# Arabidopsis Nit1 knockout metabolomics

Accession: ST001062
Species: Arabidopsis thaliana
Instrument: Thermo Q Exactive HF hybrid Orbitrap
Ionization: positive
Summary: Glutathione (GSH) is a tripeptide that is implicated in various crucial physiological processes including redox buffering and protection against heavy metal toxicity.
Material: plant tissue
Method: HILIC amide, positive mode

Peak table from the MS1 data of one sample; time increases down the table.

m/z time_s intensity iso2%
360.1400 517 1.5e6 -
156.0771 517 1.0e6 -
70.0289 518 6.4e6 -
475.1777 518 2.3e6 -
132.6382 518 1.7e6 -
133.4850 518 1.6e6 -
250.0746 518 1.3e6 -
499.1354 518 7.7e6 13
158.0271 519 5.7e6 -
141.0005 519 2.0e6 -
163.0713 519 2.0e6 -
232.1197 519 1.6e6 -
280.1141 519 1.5e6 -
133.0683 520 5.1e6 -
130.0572 520 2.1e6 -
87.0633 520 1.9e6 -
130.0229 520 1.0e6 -
385.1290 520 5.7e6 -
130.0553 520 2.8e6 -
130.0441 520 2.4e6 -
147.5662 520 1.7e6 -
240.0903 520 1.7e6 -
153.0918 520 1.7e6 -
279.1012 520 1.5e6 -
131.0471 520 1.4e6 -
105.0739 520 1.3e6 -
268.0853 520 1.2e6 -
149.0576 521 6.6e6 -
131.0340 521 4.1e6 -
171.0764 521 2.8e6 -
145.8841 521 2.4e6 -
85.0285 521 2.3e6 -
150.2859 521 2.2e6 -
130.0568 521 2.1e6 -
74.0236 521 2.0e6 -
361.1831 521 1.1e6 -
293.1168 521 1.1e6 -
180.0868 521 6.6e6 -
218.1138 521 3.8e6 -
264.1081 521 2.6e6 -
238.0922 521 1.8e6 -
352.1175 521 1.6e6 -
365.1058 521 1.6e6 -
323.1937 521 1.5e6 -
144.0657 521 1.2e6 -
150.0730 521 1.2e6 -
381.0798 521 1.1e6 -
220.0818 521 8.3e6 -
228.1709 521 5.8e6 -
116.0707 521 5.3e6 -
217.1297 521 2.3e6 -
425.2030 521 1.6e6 -
293.1347 521 1.3e6 -
296.1344 521 1.2e6 -
172.1446 522 4.2e6 -
368.7341 522 2.5e6 -
116.0707 522 5.6e6 -
321.1772 522 3.7e6 -
201.1599 522 2.1e6 -
114.1027 522 1.5e6 -
100.0758 523 7.3e6 -
177.1002 523 7.0e6 -
198.0850 523 6.7e6 -
214.0592 523 5.9e6 -
280.0852 523 5.0e6 -
70.0652 523 3.6e6 -
115.0867 523 3.4e6 -
114.0551 523 3.1e6 -
133.0972 523 2.2e6 -
160.0740 523 1.8e6 -
158.0926 523 1.4e6 -
141.0660 523 1.1e6 -
74.0965 523 2.4e6 -
142.0977 523 2.2e6 -
218.0664 523 1.4e6 -
185.1649 523 1.3e6 -
247.1767 523 1.1e6 -
373.1811 523 1.1e6 -
232.2022 523 4.4e6 -
288.2033 523 2.3e6 -
130.0976 523 1.4e6 -
98.0602 523 1.2e6 -
261.1560 524 2.2e6 -
198.0973 524 1.3e6 -
146.1653 525 1.1e6 -
171.1493 525 6.9e6 -
291.1301 525 6.0e6 -
189.1732 525 2.6e6 -
456.1630 525 1.7e6 -
215.1505 525 9.7e5 -
164.0919 525 8.8e6 -
301.1696 525 5.1e6 -
202.1664 525 4.2e6 -
431.1194 525 4.1e6 -
337.1608 525 4.0e6 -
277.1397 525 3.0e6 -
118.0864 525 2.5e6 -
244.2022 525 2.4e6 -
391.1591 525 2.3e6 -
256.1294 525 2.0e6 -
315.1011 525 1.9e6 -
198.0527 525 1.8e6 -
371.1815 525 1.8e6 -
275.1716 525 1.5e6 -
254.0192 525 1.2e6 -
250.0923 525 9.9e5 -
238.0452 526 1.1e6 -
232.1197 526 1.7e6 -
309.1295 527 8.4e6 -
221.1134 527 7.0e6 -
252.1080 527 7.0e6 -
88.0758 527 5.8e6 -
277.1873 527 4.8e6 -
280.1030 527 3.3e6 -
234.0975 527 3.0e6 -
279.1685 527 2.5e6 -
124.0871 527 2.0e6 -
291.1191 527 1.3e6 -
246.0611 527 2.1e6 -
428.0982 527 1.3e6 -
204.1477 527 1.2e6 -
230.1866 527 9.6e5 -
615.2416 528 5.6e6 -
132.9820 528 3.9e6 -
476.3075 528 1.6e6 -
248.2082 528 1.4e6 -
577.4688 528 1.0e6 -
66.0684 529 4.1e6 -
130.7164 529 3.1e6 -
115.0996 529 2.4e6 -
97.0761 529 6.2e6 -
129.3133 530 4.6e6 -
132.9836 530 4.4e6 -
297.2279 530 3.1e6 -
524.5078 530 2.6e6 -
524.5350 530 2.6e6 -
325.2505 530 1.9e6 -
73.0636 530 1.8e6 -
131.5426 530 4.8e6 -
130.7179 530 4.7e6 -
360.1503 530 3.8e6 -
66.0684 530 5.8e6 -
173.0211 531 3.2e6 -
261.2512 531 2.7e6 -
98.9842 531 2.1e6 -
333.2724 531 4.9e6 -
433.2648 531 2.0e6 -
263.0335 531 9.9e5 -
162.0762 532 4.8e6 -
129.3151 532 2.9e6 -
204.1477 532 1.2e6 -
277.1398 532 1.0e6 -
216.0959 533 9.7e5 -
348.0707 533 4.4e6 -
180.0868 533 3.6e6 -
131.1032 533 2.7e6 -
217.0822 533 1.0e6 -
228.1710 534 1.0e6 -
233.1610 535 2.3e6 -
287.1353 535 2.2e6 -
336.0961 535 9.7e5 -
289.1510 535 6.4e6 -
301.1146 535 4.3e6 -
151.6256 535 2.6e6 -
172.0718 535 1.8e6 -
130.0500 535 8.1e6 -
88.0758 535 5.7e6 -
170.0926 535 4.8e6 -
161.1398 535 4.5e6 -
232.2024 535 1.1e6 -
258.1104 536 6.2e6 -
252.1080 536 2.6e6 -
244.2023 536 1.4e6 -
282.1185 536 1.3e6 -
277.1873 536 1.2e6 -
296.1344 536 1.0e6 -
77.0211 536 1.4e6 -
204.1478 537 2.9e6 -
615.1755 537 1.8e6 -
330.0735 537 1.8e6 -
286.1135 537 1.9e6 -
288.0653 537 1.1e6 -
174.1603 538 7.3e6 -
251.0699 538 2.6e6 -
74.0965 538 2.3e6 -
100.0758 538 7.9e6 -
231.0978 538 7.2e6 -
187.1443 538 2.1e6 -
171.1493 538 1.2e6 -
218.1137 538 1.2e6 -
205.0821 539 8.6e6 -
170.0578 539 7.1e6 -
133.0608 539 3.1e6 -
325.0435 539 2.8e6 -
353.1558 539 2.5e6 -
156.0421 539 2.0e6 -
256.1295 539 2.0e6 -
160.0792 539 1.9e6 -
198.0889 539 1.0e6 -
291.1189 539 7.2e6 -
